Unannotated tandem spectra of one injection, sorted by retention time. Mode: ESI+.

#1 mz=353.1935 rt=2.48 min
strong (>30%): 353.1919
medium (5-30%): 159.0842 167.0311 167.0699 177.1149 179.1052 182.0509 233.0785 237.1096 241.0689 253.1404 255.0735 279.1204 303.0410 327.1893 351.0729 351.1375 351.1791

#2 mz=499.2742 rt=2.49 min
strong (>30%): 133.0830 497.2411 499.2799
medium (5-30%): 131.0668 137.0532 155.0730 173.0801 239.1260 239.1599 249.1119 251.1175 271.0988 272.1033 281.1353 283.1478 337.1086 339.1116 479.2436

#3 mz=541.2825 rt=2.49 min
strong (>30%): 283.1520 541.2839
medium (5-30%): 151.0335 225.1135 249.1111 281.1369 337.1039 497.2272 523.2712 539.1860 539.2716
weak (<5%): 189.0490 267.1417 295.1615 338.1064 339.1389 498.2047 524.2782

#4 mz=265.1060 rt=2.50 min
strong (>30%): 265.1024
medium (5-30%): 95.0449 105.0279 149.0497 154.0471 163.0769 181.0780 185.0529 191.0717 205.0797 219.1110 225.0968 231.1188 235.9981 236.0856 249.1101 255.1267 263.1358

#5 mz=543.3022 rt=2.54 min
strong (>30%): 541.1895
medium (5-30%): 89.0560 133.0830 283.1509 337.1060 479.1801 541.2831 543.3016
weak (<5%): 87.0400 99.0399 111.0417 155.0670 177.1163 178.1141 243.1255 287.1462 305.1526 329.0822

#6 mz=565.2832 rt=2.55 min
strong (>30%): 565.2831
medium (5-30%): 267.1588 337.1035
weak (<5%): 249.0712 251.1217 305.1398 307.1077 307.1569 309.1230 311.1487 321.1310 323.1460 365.1318 378.0933 387.1389 405.1391 527.1656 563.1461

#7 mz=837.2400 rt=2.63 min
strong (>30%): 285.0200 287.0178
medium (5-30%): 156.0099 249.1102 267.1296 286.0203
weak (<5%): 161.0995 181.0452 283.1470 287.1464 288.0235 461.1779 505.1458 544.2943 557.2615 653.9019 708.3072 715.2114

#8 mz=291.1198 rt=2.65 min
strong (>30%): 291.1207
medium (5-30%): 93.0659 109.0592 125.0655 130.0458 148.1164 181.0826 183.0713 194.0878 197.0446 200.0851 211.1275 230.0881 242.0941 275.0733 283.0393
weak (<5%): 188.0667 258.9934

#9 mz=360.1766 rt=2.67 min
strong (>30%): 360.1771
weak (<5%): 89.0540 101.0177 144.0757 153.0644 153.0954 166.0868 169.1006 201.0872 205.0332 259.0355 305.1410 305.2129 318.1176 357.1807 357.6686 358.1754 358.6754

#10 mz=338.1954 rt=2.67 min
strong (>30%): 87.0409 89.0555 133.0824 166.0883
medium (5-30%): 99.0423 101.0459 111.0359 122.0632 144.0765 155.0688 177.1115 181.0605 195.1218 225.1122 246.0819 267.1522 335.1462 336.1442

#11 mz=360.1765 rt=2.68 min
strong (>30%): 360.1776
medium (5-30%): 102.0648
weak (<5%): 87.0386 89.0535 99.0399 100.0801 121.0629 124.0764 133.0813 146.0952 156.0436 163.0742 217.0896 219.0598 235.1296 327.1750 329.1100 358.1744

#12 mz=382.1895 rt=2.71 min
strong (>30%): 382.1897
weak (<5%): 87.0408 105.0659 122.0606 155.0964 166.0916 168.0737 187.0833 204.0721 207.0981 263.1073 267.0793 285.0801 295.1338 299.1260 350.9138 367.1609 380.1790

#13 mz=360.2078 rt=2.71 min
strong (>30%): 89.0563 131.0709 133.0826 144.0746 155.0697 163.0715 188.1020 337.1765
medium (5-30%): 95.0444 100.0463 149.0578 162.0635 175.0920 177.1106 210.1207 243.0363 252.0808 284.1371

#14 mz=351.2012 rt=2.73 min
strong (>30%): 89.0544 144.0751 166.0892 177.1110 310.0884 319.0946 349.1636
medium (5-30%): 133.0834 193.0420 219.0588 220.1130 237.0277 277.0695 305.1424 310.1283 331.1754 336.1550 349.1929

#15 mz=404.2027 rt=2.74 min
strong (>30%): 404.2008
medium (5-30%): 401.6972
weak (<5%): 87.0409 89.0567 99.0405 133.0853 179.0675 205.0830 223.0309 252.1263 262.0598 299.1156 303.1452 320.1304 333.1352 383.4535 384.1589 393.2133

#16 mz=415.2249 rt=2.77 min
strong (>30%): 87.0386 89.0555 111.0432 133.0836 144.0775 166.0914 177.1132 230.1162 263.1513 391.1980 392.1878 393.2088 415.2191
medium (5-30%): 129.0540 155.0669 186.0850 305.1578 413.2037

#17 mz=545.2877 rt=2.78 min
strong (>30%): 545.2850
medium (5-30%): 133.0850 542.2756 542.7761 543.2750
weak (<5%): 89.0544 233.0796 239.1434 243.1211 261.1316 305.1619 337.1048 437.2362 520.2670 534.2985 534.7960 535.3120 543.7856

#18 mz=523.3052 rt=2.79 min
strong (>30%): 87.0392 89.0554 133.0835 177.1077 337.1008 520.2656
medium (5-30%): 99.0423 131.0668 181.0501 195.1219 199.0980 239.1453 283.1506 287.1486 376.1980 512.7810 520.7715 521.2600

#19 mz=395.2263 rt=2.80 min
strong (>30%): 89.0549 211.0921 393.1911
medium (5-30%): 133.0845 144.0756 155.1054 166.0874 177.1137 217.0901 263.0801 319.6648 335.1743 359.1625 377.1538 377.1884 377.2193 379.1952 393.1551

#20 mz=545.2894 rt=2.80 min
strong (>30%): 133.0838 545.2867
medium (5-30%): 89.0556 155.0672 177.1087 195.1209 199.0976 239.1492 243.1266 287.1461 327.2039 337.1039 415.1694 534.3000 534.7887 542.2744 542.7782 543.2904

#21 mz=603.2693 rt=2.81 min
strong (>30%): 415.1649
medium (5-30%): 227.0592 245.0691 263.0796 416.1685
weak (<5%): 133.0823 228.0634 246.0713 264.0810 291.1223 307.1517 417.1712 433.1743 434.1819 600.3289

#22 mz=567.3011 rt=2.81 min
strong (>30%): 567.2988
medium (5-30%): 89.0553 133.0836 556.3053 564.2888 564.7929 565.2892
weak (<5%): 111.0417 177.1131 199.0997 239.1470 243.1273 283.1793 309.1660 349.1800 381.1535 437.2361 556.8069

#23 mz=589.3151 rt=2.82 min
strong (>30%): 589.3118
medium (5-30%): 133.0829 578.3207 578.8220 586.3044 586.8062 587.3094
weak (<5%): 87.0387 89.0553 177.1095 195.1233 261.1342 305.1626 307.1539 375.2078 437.2350 579.3263 587.8041

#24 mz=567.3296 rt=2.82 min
strong (>30%): 89.0550 133.0834 177.1108 564.2899 564.7927
medium (5-30%): 134.0823 155.0689 199.0977 228.1276 239.1480 265.1467 287.1476 305.1492 307.1499 331.1714 404.2318 556.8137 565.2930

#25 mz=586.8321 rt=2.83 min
strong (>30%): 89.0555 133.0835 243.1200 307.1512 578.3207 578.8239
medium (5-30%): 87.0407 155.0697 177.1140 217.1044 221.1398 331.1713 349.1851 393.2130 437.2340 481.2572 567.3336 579.3102

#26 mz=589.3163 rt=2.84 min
strong (>30%): 589.3121
medium (5-30%): 89.0552 133.0832 177.1115 239.1484 287.1487 307.1505 578.3213 586.3021 586.8036 587.3055
weak (<5%): 87.0388 111.0416 175.0960 250.1423 331.1799 349.1822 587.8079

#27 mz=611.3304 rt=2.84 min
strong (>30%): 611.3260
medium (5-30%): 133.0845 600.3334 608.3168 608.8188 609.3184
weak (<5%): 89.0550 177.1109 239.1503 287.1466 305.1535 331.1716 371.2074 393.2109 437.2338 600.8331 601.3406 609.8281

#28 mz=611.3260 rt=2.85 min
strong (>30%): 611.3253
medium (5-30%): 89.0549 133.0834 600.3331 600.8377 608.3171 608.8179 609.3179
weak (<5%): 87.0394 175.0989 177.1115 195.1247 243.1238 305.1572 331.1770 349.1834 601.3343 609.8195

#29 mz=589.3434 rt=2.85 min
strong (>30%): 89.0551 133.0825 177.1103 287.1504 586.3043 586.8083
medium (5-30%): 113.0570 134.0849 137.0581 199.0966 243.1246 283.1765 294.1733 307.1506 371.2268 375.2042 459.2820 578.3381

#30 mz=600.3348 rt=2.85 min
strong (>30%): 89.0551 133.0838 177.1085 349.1846 600.3278
medium (5-30%): 243.1175 261.1356 305.1567 331.1721 349.6900 393.2108 437.2364 481.2620 526.2904 578.8280 589.8494 597.3630 598.3631

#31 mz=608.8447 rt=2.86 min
strong (>30%): 89.0558 133.0838 177.1094 600.3357 600.8344
medium (5-30%): 87.0397 137.0563 217.1061 221.1383 239.1459 243.1210 265.1388 283.1672 287.1514 338.1938 365.1387 375.1966 589.3409

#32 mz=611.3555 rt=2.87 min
strong (>30%): 89.0551 133.0836 177.1115 608.3150
medium (5-30%): 87.0400 155.0698 175.0966 199.0978 221.1407 239.1485 283.1764 287.1507 331.1758 371.2281 459.2773 481.2678 608.8172 609.3393

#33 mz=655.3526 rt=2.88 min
strong (>30%): 655.3510
medium (5-30%): 133.0831 644.3589 644.8620 652.3395 652.8447 653.3511
weak (<5%): 89.0556 177.1124 287.1487 305.1552 327.2043 337.1042 338.1106 437.2314 525.2850 645.3617 653.8519

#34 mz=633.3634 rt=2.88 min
strong (>30%): 89.0548 133.0836 177.1116 630.3273 630.8342
medium (5-30%): 87.0390 155.0694 175.0983 181.0471 199.0970 239.1503 283.1728 287.1453 327.2014 375.2010 622.3461 622.8486 631.3380

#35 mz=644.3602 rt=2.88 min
strong (>30%): 89.0553 133.0835 173.0752 177.1089 261.1310 305.1555 349.1802 393.2100 437.2384 481.2653 525.2929 633.3663 644.3560
medium (5-30%): 87.0380 217.1050 243.1235 371.1990 641.8678

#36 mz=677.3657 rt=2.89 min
strong (>30%): 677.3629
medium (5-30%): 89.0556 133.0837 177.1094 337.1068 365.1404 666.3669 666.8753 674.3517 674.8613 675.3677
weak (<5%): 283.1719 331.1772 351.1700 366.1416 437.2365 481.2634 675.8619

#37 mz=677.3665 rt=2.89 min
strong (>30%): 677.3643
medium (5-30%): 133.0825 666.3725 666.8754 674.3569 674.8605 675.3600
weak (<5%): 89.0557 177.1083 221.1339 305.1593 337.1028 349.1844 365.1379 365.1933 437.2362 481.2650 667.3731

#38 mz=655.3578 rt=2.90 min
strong (>30%): 655.3521
medium (5-30%): 89.0552 133.0835 177.1107 644.3551 644.8649 652.3405 652.8526 653.3401
weak (<5%): 87.0398 221.1383 239.1500 250.1401 305.1572 337.1090 338.1070 371.2263 393.2089

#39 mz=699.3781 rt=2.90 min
strong (>30%): 699.3777
medium (5-30%): 89.0559 133.0858 696.3664 696.8763 697.3726
weak (<5%): 177.1084 200.1134 283.1750 287.1500 305.1552 393.2029 419.2242 437.2462 666.3646 688.3867 688.8874 697.8583

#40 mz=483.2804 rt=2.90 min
strong (>30%): 89.0569 133.0837 144.0760 166.0889 177.1104 188.1027 210.1200 481.2387
medium (5-30%): 163.0729 221.1369 232.1277 233.0759 283.1758 285.0989 396.0585 463.2520 465.2308 480.2649

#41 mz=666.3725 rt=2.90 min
strong (>30%): 89.0545 133.0836 261.1335 351.1808 481.2632 666.3730
medium (5-30%): 87.0364 155.0714 177.1099 217.1034 243.1189 305.1606 375.2019 393.2103 437.2435 525.2855 655.3818 663.3467

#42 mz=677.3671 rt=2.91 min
strong (>30%): 677.3645
medium (5-30%): 89.0559 133.0834 177.1108 666.3705 666.8740 674.3580 674.8585 675.3753
weak (<5%): 87.0408 131.0684 283.1767 287.1486 337.1027 349.1772 351.1793 365.1319 667.3804

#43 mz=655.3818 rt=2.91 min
strong (>30%): 89.0551 133.0847 177.1097 287.1480 337.1057 644.8608 652.3391 652.8420 653.3489
medium (5-30%): 239.1559 265.1599 283.1764 325.1968 338.1053 415.2451 419.2256 644.3660 645.3647

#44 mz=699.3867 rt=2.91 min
strong (>30%): 133.0827 688.3834 688.8900 696.3675 696.8699 697.3724
medium (5-30%): 89.0561 177.1100 221.1380 349.1870 375.2010 393.2133 437.2326 481.2596 666.3668 689.4045 689.8936 697.8680

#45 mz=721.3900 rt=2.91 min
strong (>30%): 721.3894
medium (5-30%): 89.0549 133.0804 393.2028 710.4004 710.8967 718.3786 718.8774 719.3826 719.8776
weak (<5%): 87.0378 177.1112 199.0942 261.1334 283.1767 287.1476 333.2043 688.8981

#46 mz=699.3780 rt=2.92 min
strong (>30%): 699.3773
medium (5-30%): 89.0563 133.0818 696.3685 696.8725 697.3793
weak (<5%): 155.0691 177.1109 221.1370 239.1464 371.2252 375.2063 493.1767 602.8571 677.3907 688.3850 688.8869 697.8704

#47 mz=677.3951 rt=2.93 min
strong (>30%): 89.0554 133.0834 177.1108 674.8624
medium (5-30%): 155.0688 199.0958 221.1338 239.1510 283.1757 287.1459 327.1989 331.1721 347.1468 375.2020 426.2486 551.2950 666.3833 674.3544

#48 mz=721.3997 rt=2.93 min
strong (>30%): 721.3903
medium (5-30%): 718.3839 718.8878
weak (<5%): 87.0397 89.0548 133.0818 177.1125 217.1042 272.1505 305.1513 330.1012 393.2091 437.2467 503.3093 710.3989 710.9055 719.3962 719.8965

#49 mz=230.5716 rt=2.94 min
strong (>30%): 105.0302 179.0008 215.0223
medium (5-30%): 106.0319 145.0142 149.0563 150.0588 160.9906 163.0266 181.0382 197.0111 207.0534 225.0661
weak (<5%): 161.9931 181.0014 208.0558 212.0997 216.0251

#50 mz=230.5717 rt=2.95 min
strong (>30%): 105.0300 149.0575 179.0012 197.0112 207.0526 215.0232
medium (5-30%): 106.0339 150.0611 160.9901 163.0249 171.0992 181.0362 189.1139 198.0121 212.1052 225.0620
weak (<5%): 149.0381 199.0141

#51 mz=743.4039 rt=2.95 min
strong (>30%): 743.4033
medium (5-30%): 133.0838 740.3961 740.9099 741.4166
weak (<5%): 89.0550 177.1088 205.1219 221.1390 239.1466 243.1277 265.1665 331.1711 481.2614 699.8970 732.4124 732.9052 733.4158

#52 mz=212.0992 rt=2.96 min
strong (>30%): 149.0577
medium (5-30%): 105.0299 150.0613
weak (<5%): 106.0329

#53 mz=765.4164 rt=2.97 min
strong (>30%): 765.4157
medium (5-30%): 754.4285 754.9218 762.4102 762.9255 763.4346
weak (<5%): 133.0815 177.1108 199.0995 307.1837 415.2571 437.2490 453.2761 517.2851 525.2900 732.9135 755.4254 756.4438

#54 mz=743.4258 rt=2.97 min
strong (>30%): 89.0545 133.0848 177.1103 265.1581 721.4080 740.3929 740.8950 741.3962
medium (5-30%): 195.1249 221.1336 246.1489 269.1422 325.2040 393.1811 421.1703 613.3311 732.4050 741.6866

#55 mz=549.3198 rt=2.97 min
strong (>30%): 337.1047 338.1071
medium (5-30%): 89.0570 133.0827 166.0886 188.1088 233.0820 337.1618 547.2919 547.6288
weak (<5%): 144.0730 177.1125 210.1056 234.0800 243.1476 335.1829 337.2021 339.1110

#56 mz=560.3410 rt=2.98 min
strong (>30%): 89.0559 133.0823 177.1119 199.1256 351.1798
medium (5-30%): 102.0611 124.0776 134.0878 155.0945 175.0929 221.1375 233.0773 243.1495 337.1088 350.1697 351.2122 383.1698 557.2991

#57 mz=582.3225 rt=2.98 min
strong (>30%): 133.0845 582.3218
medium (5-30%): 87.0395 89.0556 117.0880 124.0762 144.0771 146.0935 155.0966 177.1119 199.1251 221.1422 571.8295 579.3135 579.3494 580.3162 580.3460
weak (<5%): 80.0519

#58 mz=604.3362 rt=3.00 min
strong (>30%): 604.3358
medium (5-30%): 89.0558 133.0835 177.1116 221.1376 593.3447 601.8562 602.3593
weak (<5%): 155.0978 166.0871 188.1023 199.1248 210.1160 232.1296 243.1514 365.1384 593.8466 601.3271

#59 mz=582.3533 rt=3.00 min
strong (>30%): 89.0536 124.0798 133.0843 177.1113 199.1246 221.1399 243.1460 268.0807 337.0996
medium (5-30%): 87.0394 102.0633 134.0876 155.0980 265.1733 437.2339 567.2938 579.3014 579.3511

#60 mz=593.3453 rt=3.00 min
strong (>30%): 89.0556 133.0834 144.0778 177.1106 188.1026 232.1291 337.1076 591.3125 593.3367
medium (5-30%): 134.0896 166.0895 210.1199 221.1383 276.1521 351.1800 589.8112 591.2673 591.6484

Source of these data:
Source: Homo sapiens
Mass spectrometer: maXis
Clinical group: healthy
Material: skin
Dataset: DrugMetabolism
Tags: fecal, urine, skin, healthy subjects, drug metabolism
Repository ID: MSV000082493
